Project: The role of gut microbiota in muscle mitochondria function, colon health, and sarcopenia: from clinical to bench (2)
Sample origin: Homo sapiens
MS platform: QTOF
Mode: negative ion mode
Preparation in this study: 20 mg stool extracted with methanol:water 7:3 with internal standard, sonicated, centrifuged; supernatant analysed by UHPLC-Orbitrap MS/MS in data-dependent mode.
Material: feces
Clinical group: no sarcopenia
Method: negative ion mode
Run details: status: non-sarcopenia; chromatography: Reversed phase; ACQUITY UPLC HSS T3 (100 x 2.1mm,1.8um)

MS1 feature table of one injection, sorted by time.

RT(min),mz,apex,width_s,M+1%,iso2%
3.28,223.842,5.2e2,31,-,-
3.29,330.203,3.8e2,4,-,-
3.30,215.092,6.8e2,8,-,-
3.30,981.016,3.7e2,138,-,-
3.31,261.133,4.3e2,3,-,-
3.32,238.073,3.4e2,3,-,-
3.33,225.928,7.5e2,16,-,-
3.33,189.858,4.1e2,20,-,-
3.33,108.046,3.6e2,3,-,-
3.33,385.144,3.5e2,3,-,-
3.34,165.020,1.0e3,4,-,-
3.34,121.029,9.5e2,4,-,-
3.34,225.076,7.6e2,3,-,-
3.34,115.077,4.8e2,2,-,-
3.35,307.085,5.1e2,5,-,-
3.36,311.881,5.7e2,3,-,-
3.36,483.190,4.1e2,3,-,-
3.37,352.889,7.3e2,2,-,-
3.37,118.066,6.6e2,2,-,-
3.37,190.051,6.3e2,3,-,-
3.37,317.139,5.7e2,2,-,-
3.37,160.041,4.8e2,2,-,-
3.37,313.878,4.8e2,2,-,-
3.37,277.128,4.3e2,6,-,-
3.37,380.134,3.7e2,2,-,-
3.38,350.892,1.0e3,2,-,-
3.38,665.280,7.7e2,2,-,-
3.38,388.000,6.0e2,2,-,-
3.38,702.312,4.8e2,2,-,-
3.38,116.051,3.6e2,2,-,-
3.38,187.098,3.2e2,5,-,-
3.39,277.158,4.3e2,3,-,-
3.39,330.204,3.7e2,2,-,-
3.39,119.037,3.1e2,11,-,-
3.39,343.081,5.6e2,3,-,-
3.39,182.082,5.3e2,4,-,-
3.39,172.098,4.7e2,3,-,-
3.39,158.847,4.4e2,36,-,-
3.39,162.807,3.3e2,7,-,-
3.39,189.076,3.0e2,2,-,-
3.40,459.999,9.0e2,2,-,-
3.40,458.001,6.9e2,3,-,-
3.40,115.041,6.1e2,3,-,-
3.40,432.980,4.6e2,2,-,-
3.40,239.094,4.4e2,2,-,-
3.40,351.191,2.9e2,5,-,-
3.41,203.129,8.9e2,5,-,-
3.41,319.131,4.4e2,4,-,-
3.41,203.832,4.3e2,26,-,-
3.41,193.815,3.2e2,13,-,-
3.41,301.120,3.1e2,3,-,-
3.41,184.883,2.6e2,5,-,-
3.42,372.213,5.4e2,8,-,-
3.42,199.098,5.2e2,58,-,-
3.42,145.862,3.6e2,7,-,-
3.44,394.113,5.1e2,2,-,-
3.44,131.071,5.1e2,9,-,-
3.44,329.088,4.7e2,4,-,-
3.45,261.134,6.0e2,7,-,-
3.45,514.892,3.0e2,12,-,-
3.46,269.102,7.1e2,3,-,-
3.46,201.113,6.8e2,30,-,-
3.46,222.952,5.2e2,68,-,-
3.46,363.156,3.2e2,3,-,-
3.46,244.155,3.1e2,2,-,-
3.46,361.139,2.8e2,2,-,-
3.47,363.119,4.5e2,3,-,-
3.47,185.082,3.2e2,4,-,-
3.48,171.103,4.3e2,6,-,-
3.48,269.952,3.8e2,11,-,-
3.48,166.866,3.4e2,3,-,-
3.48,393.893,3.0e2,5,-,-
3.49,255.065,6.5e2,2,-,-
3.49,363.941,3.4e2,7,-,-
3.49,315.108,1.1e3,4,-,-
3.49,337.038,1.1e3,4,-,-
3.49,127.077,1.0e3,6,-,-
3.49,217.108,6.8e2,4,-,-
3.49,388.001,6.5e2,2,-,-
3.49,220.846,4.6e2,8,-,-
3.50,241.108,3.5e2,7,-,-
3.51,172.098,4.8e2,2,-,-
3.52,225.113,1.1e3,3,-,-
3.52,332.012,4.2e2,2,-,-
3.52,355.186,3.7e2,2,-,-
3.52,541.334,3.5e2,2,-,-
3.52,279.100,3.4e2,2,-,-
3.52,371.982,3.1e2,2,-,-
3.53,405.961,1.2e3,3,-,-
3.53,350.892,1.1e3,3,-,-
3.53,265.105,1.0e3,3,-,-
3.53,352.889,9.0e2,2,-,-
3.53,306.119,8.5e2,2,-,-
3.53,128.051,8.4e2,2,-,-
3.53,172.040,5.9e2,2,-,-
3.53,116.051,5.6e2,2,-,-
3.53,344.065,5.5e2,2,-,-
3.53,186.114,5.2e2,2,-,-
3.53,145.052,4.9e2,2,-,-
3.53,118.066,4.7e2,2,-,-
3.53,275.028,4.6e2,2,-,-
3.53,363.072,3.7e2,2,-,-
3.53,379.038,3.6e2,2,-,-
3.54,271.155,4.3e2,2,-,-
3.54,983.990,2.6e2,4,-,-
3.55,171.066,8.2e2,7,-,-
3.55,227.129,6.0e2,3,-,-
3.55,369.165,3.8e2,9,-,-
3.55,955.968,2.9e2,17,-,-
3.56,165.056,1.1e3,4,-,-
3.56,229.107,4.5e2,8,-,-
3.57,217.024,9.5e2,3,-,-
3.57,232.990,5.0e2,3,-,-
3.58,260.009,1.0e3,3,-,-
3.58,372.051,8.1e2,2,-,-
3.58,98.002,7.4e2,2,-,-
3.58,135.045,6.0e2,3,-,-
3.58,317.912,4.7e2,2,-,-
3.58,294.981,4.6e2,3,-,-
3.58,158.847,4.3e2,13,-,-
3.58,97.066,3.6e2,3,-,-
3.58,281.935,2.9e2,2,-,-
3.58,241.069,6.2e2,4,-,-
3.59,257.035,8.1e2,3,-,-
3.60,287.925,6.1e2,7,-,-
3.61,254.103,8.5e2,3,-,-
3.61,397.196,4.9e2,2,-,-
3.61,347.133,4.9e2,2,-,-
3.61,285.133,3.9e2,2,-,-
3.62,301.107,7.3e2,3,-,-
3.62,377.217,4.3e2,2,-,-
3.62,319.130,4.2e2,2,-,-
3.62,514.323,3.1e2,2,-,-
3.63,247.155,4.4e2,4,-,-
3.63,269.952,4.0e2,13,-,-
3.64,315.181,2.9e2,4,-,-
3.65,610.253,4.5e2,16,-,-
3.65,119.037,4.1e2,12,-,-
3.65,201.888,3.0e2,4,-,-
3.66,359.136,1.2e3,2,-,-
3.66,386.156,1.1e3,6,31,-
3.66,136.077,8.7e2,6,-,-
3.66,207.066,6.0e2,3,-,-
3.66,367.987,5.8e2,2,-,-
3.66,405.962,5.1e2,2,-,-
3.66,421.128,4.8e2,6,-,-
3.66,696.322,3.5e2,3,-,-
3.66,393.893,2.5e2,4,-,-
3.67,321.145,1.1e3,3,-,-
3.67,357.122,5.8e2,3,-,-
3.67,187.861,4.9e2,27,-,-
3.67,384.140,4.7e2,2,-,-
3.67,170.885,3.2e2,3,-,-
3.67,257.138,3.1e2,6,-,-
3.67,225.112,2.9e2,2,-,-
3.68,99.082,7.6e2,15,-,-
3.68,403.963,4.6e2,2,-,-
3.68,231.123,4.0e2,3,-,-
3.68,193.816,3.8e2,20,-,-
3.69,665.281,7.3e2,3,-,-
3.69,387.970,4.3e2,2,-,-
3.69,220.846,3.1e2,6,-,-
3.70,367.970,9.7e2,3,-,-
3.70,263.090,7.1e2,3,-,-
3.70,146.091,2.7e2,9,-,-
3.71,403.945,8.5e2,3,-,-
3.71,304.104,5.6e2,3,-,-
3.71,361.133,5.2e2,3,-,-
3.71,303.144,4.6e2,4,-,-
3.71,208.062,4.6e2,3,-,-
3.71,259.118,4.5e2,4,-,-
3.71,342.049,3.8e2,2,-,-
3.71,305.151,3.3e2,5,-,-
3.72,261.161,1.2e3,6,-,-
3.72,267.122,3.9e2,5,-,-
3.73,139.077,8.0e2,3,-,-
3.73,669.392,4.4e2,2,-,-
3.73,319.908,4.0e2,2,-,-
3.73,355.103,2.4e2,3,-,-
3.73,113.989,3.0e2,4,-,-
3.74,239.997,6.3e2,6,-,-
3.74,229.144,3.7e2,2,-,-
3.75,189.858,3.2e2,3,-,-
3.76,527.319,4.0e2,3,-,-
3.77,299.943,9.4e2,3,-,-
3.77,195.063,8.7e2,3,-,-
3.77,206.082,7.5e2,3,-,-
3.77,317.159,4.7e2,2,-,-
3.77,229.108,4.0e2,11,-,-
3.77,285.133,3.3e2,3,-,-
3.78,351.148,6.3e2,3,-,-
3.78,164.036,5.7e2,3,-,-
3.78,120.045,5.0e2,2,-,-
3.78,337.916,4.3e2,2,-,-
3.78,295.122,6.1e2,3,-,-
3.78,158.847,2.8e2,3,-,-
3.79,461.108,1.0e3,16,31,-
3.79,955.968,3.6e2,29,-,-
3.80,165.056,6.3e2,3,-,-
3.80,244.064,4.2e2,2,-,-
3.81,459.092,5.5e2,6,-,-
3.81,220.846,3.5e2,15,-,-
3.82,168.887,5.2e2,27,-,-
3.83,163.040,6.4e2,3,-,-
3.83,223.841,5.9e2,28,-,-
3.83,286.035,3.7e2,4,-,-
3.83,983.990,3.2e2,11,-,-
3.83,198.907,3.0e2,4,-,-
3.83,259.816,1.0e3,28,-,-
3.83,288.182,4.7e2,2,-,-
3.83,179.841,4.2e2,27,-,-
3.83,219.124,3.8e2,8,-,-
3.83,165.913,2.9e2,6,-,-
3.84,361.222,8.0e2,6,-,-
3.84,203.129,5.4e2,3,-,-
3.84,113.989,2.6e2,3,-,-
3.85,635.268,3.5e2,2,-,-
3.86,301.165,6.2e2,3,-,-
3.86,141.017,5.3e2,26,-,-
3.86,225.113,4.5e2,9,-,-
3.86,195.933,4.2e2,17,-,-
3.86,217.851,3.9e2,20,-,-
3.86,158.847,3.4e2,14,-,-
3.87,345.101,1.2e3,4,-,-
3.87,361.102,9.4e2,3,-,-
3.87,231.123,8.4e2,4,-,-
3.87,429.270,6.8e2,3,-,-
3.87,201.834,6.3e2,27,-,-
3.87,261.134,5.0e2,4,-,-
3.88,248.092,7.5e2,4,-,-
3.88,287.093,3.6e2,2,-,-
3.88,514.891,2.7e2,12,-,-
3.90,217.108,9.2e2,4,-,-
3.90,222.952,5.1e2,16,-,-
3.90,373.186,4.3e2,17,-,-
3.90,257.081,4.2e2,2,-,-
3.90,315.180,3.1e2,9,-,-
3.90,166.866,2.9e2,8,-,-
3.91,305.150,1.1e3,3,-,-
3.91,345.134,8.4e2,3,-,-
3.91,408.128,6.5e2,3,-,-
3.91,1036.992,2.8e2,7,-,-
3.92,225.928,7.5e2,26,-,-
3.92,321.147,6.5e2,3,-,-
3.92,348.166,5.0e2,2,-,-
3.92,167.035,4.3e2,3,-,-
3.93,177.845,4.5e2,26,-,-
3.93,203.832,3.7e2,25,-,-
3.93,343.121,3.3e2,2,-,-
3.93,438.132,3.1e2,2,-,-
3.93,187.096,2.8e2,3,-,-
3.93,145.862,2.3e2,4,-,-
3.93,395.170,1.0e3,4,-,-
3.93,465.150,4.7e2,3,-,-
3.93,592.243,3.0e2,2,-,-
3.94,287.149,6.3e2,4,-,-
3.94,245.103,5.2e2,6,-,-
3.94,121.066,4.8e2,2,-,-
3.94,99.926,3.2e2,6,-,-
3.95,285.144,3.0e2,2,-,-
3.95,97.960,2.5e2,4,-,-
3.96,475.254,9.7e2,3,-,-
3.96,511.231,7.9e2,3,-,-
3.96,538.251,7.8e2,3,-,-
3.96,187.007,6.8e2,4,-,-
3.96,209.949,6.0e2,26,-,-
3.96,363.238,3.8e2,8,-,-
3.96,189.858,3.3e2,13,-,-
3.97,202.098,4.3e2,3,-,-
3.97,573.221,2.9e2,2,-,-
3.98,259.118,7.0e2,4,-,-
3.98,257.083,3.4e2,2,-,-
3.99,323.070,1.2e3,3,-,-
3.99,350.087,1.0e3,3,-,-
3.99,213.092,6.1e2,2,-,-
3.99,279.171,5.9e2,6,-,-
3.99,214.030,3.8e2,2,-,-
3.99,484.001,2.8e2,3,-,-
4.00,316.913,1.1e3,4,-,-
4.00,480.239,8.1e2,2,-,-
4.00,421.128,7.5e2,5,-,-
4.00,238.074,6.3e2,3,-,-
4.00,241.049,4.9e2,4,-,-
4.00,309.946,4.7e2,2,-,-
4.00,494.254,4.5e2,2,-,-
4.00,320.906,3.7e2,2,-,-
4.00,335.127,3.4e2,2,-,-
4.01,353.171,5.8e2,5,-,-
4.01,314.061,4.5e2,2,-,-
4.01,374.156,3.4e2,2,-,-
4.02,435.144,5.4e2,18,-,-
4.02,375.152,5.2e2,9,-,-
4.02,255.124,5.1e2,7,-,-
4.03,343.124,3.0e2,2,-,-
4.03,257.166,6.0e2,6,-,-
4.03,401.175,3.9e2,6,-,-
4.03,271.155,3.4e2,7,-,-
4.03,193.816,3.1e2,3,-,-
4.04,622.252,2.3e2,3,-,-
4.05,241.108,4.2e2,4,-,-
4.05,510.186,4.0e2,4,-,-
4.05,262.163,3.1e2,4,-,-
4.06,528.234,9.0e2,2,-,-
4.06,343.120,5.1e2,3,-,-
4.07,423.119,1.2e3,3,41,-
4.07,125.874,1.1e3,5,-,-
4.07,191.046,7.9e2,4,-,-
4.07,328.042,6.8e2,3,-,-
4.07,363.098,6.3e2,3,-,-
4.07,160.040,5.0e2,3,-,-
4.07,286.070,4.0e2,2,-,-
4.07,202.051,3.1e2,2,-,-
4.07,349.119,1.1e3,3,-,-
4.07,407.180,1.0e3,3,-,-
4.07,146.062,1.0e3,4,-,-
4.07,142.066,1.0e3,3,-,-
4.07,289.044,8.2e2,3,-,-
4.07,265.046,7.7e2,4,-,-
4.07,381.192,7.5e2,4,-,-
4.07,405.109,6.8e2,4,-,-
4.07,190.051,6.6e2,4,-,-
4.07,132.046,6.4e2,3,-,-
4.07,437.098,5.8e2,3,-,-
4.07,431.120,4.3e2,2,-,-
4.07,172.040,3.9e2,4,-,-
4.07,365.113,3.1e2,2,-,-
4.07,983.990,2.8e2,5,-,-
4.08,398.124,1.2e3,2,-,-
4.08,186.056,1.2e3,4,-,-
4.08,127.871,9.8e2,5,-,-
4.08,324.015,5.0e2,3,-,-
4.08,439.113,4.1e2,3,-,-
4.08,375.099,3.5e2,2,-,-
4.08,542.250,3.5e2,3,-,-
4.09,215.033,1.2e3,3,-,-
4.09,398.156,9.4e2,6,-,-
4.09,686.317,4.3e2,2,-,-
4.10,357.885,6.8e2,4,-,-
4.10,293.993,5.3e2,2,-,-
4.10,371.137,4.6e2,6,-,-
4.10,317.915,4.2e2,2,-,-
4.10,278.026,3.9e2,2,-,-
4.10,433.128,3.0e2,5,-,-
4.11,553.232,4.8e2,5,-,-
4.12,259.050,9.6e2,3,-,-
4.12,183.064,6.8e2,3,-,-
4.12,262.025,5.7e2,6,-,-
4.12,339.155,5.2e2,5,-,-
4.12,224.826,4.6e2,35,-,-
4.12,187.098,3.7e2,13,-,-
4.13,199.098,4.2e2,3,-,-
4.13,99.082,3.4e2,7,-,-
4.13,229.145,3.0e2,3,-,-
4.14,259.145,7.7e2,5,-,-
4.14,303.136,7.1e2,3,-,-
4.14,319.129,5.6e2,4,-,-
4.15,220.846,3.7e2,9,-,-
4.15,466.291,2.8e2,4,-,-
4.16,381.201,1.1e3,6,-,-
4.16,283.097,4.0e2,2,-,-
4.17,289.164,7.0e2,3,-,-
4.17,403.189,5.9e2,3,-,-
4.17,509.239,5.9e2,4,-,-
4.17,363.238,4.7e2,5,-,-
4.17,179.842,3.6e2,10,-,-
4.17,259.816,9.0e2,36,-,-
4.17,225.927,6.6e2,20,-,-
4.17,430.206,6.5e2,3,-,-
4.17,572.234,5.8e2,2,-,-
4.17,545.215,4.9e2,3,-,-
4.18,609.327,9.6e2,5,36,-
4.18,203.832,4.4e2,17,-,-
4.19,457.182,8.8e2,2,-,-
4.19,201.834,6.2e2,18,-,-
4.19,455.166,4.9e2,3,-,-
4.19,473.178,3.1e2,2,-,-
4.19,177.845,2.9e2,6,-,-
4.20,187.861,4.8e2,12,-,-
4.20,299.128,4.7e2,2,-,-
4.20,168.887,3.9e2,9,-,-
4.20,197.903,3.6e2,5,-,-
4.20,265.074,3.1e2,3,-,-
4.20,119.037,2.5e2,5,-,-
4.21,331.138,5.1e2,5,-,-
4.21,223.841,5.0e2,14,-,-
4.22,361.165,4.1e2,2,-,-
4.22,463.981,2.9e2,2,-,-
4.22,364.139,7.1e2,3,-,-
4.22,337.120,6.4e2,3,-,-
4.22,241.107,4.6e2,9,-,-
4.23,331.176,1.0e3,3,-,-
4.23,257.139,3.3e2,8,-,-
4.23,227.129,3.1e2,3,-,-
4.24,213.113,4.9e2,44,-,-
4.24,389.166,3.1e2,5,-,-
4.25,241.014,8.5e2,7,-,-
4.25,363.180,5.2e2,2,-,-
4.25,193.816,3.4e2,6,-,-
4.25,370.162,3.2e2,3,-,-
4.26,209.949,4.5e2,16,-,-
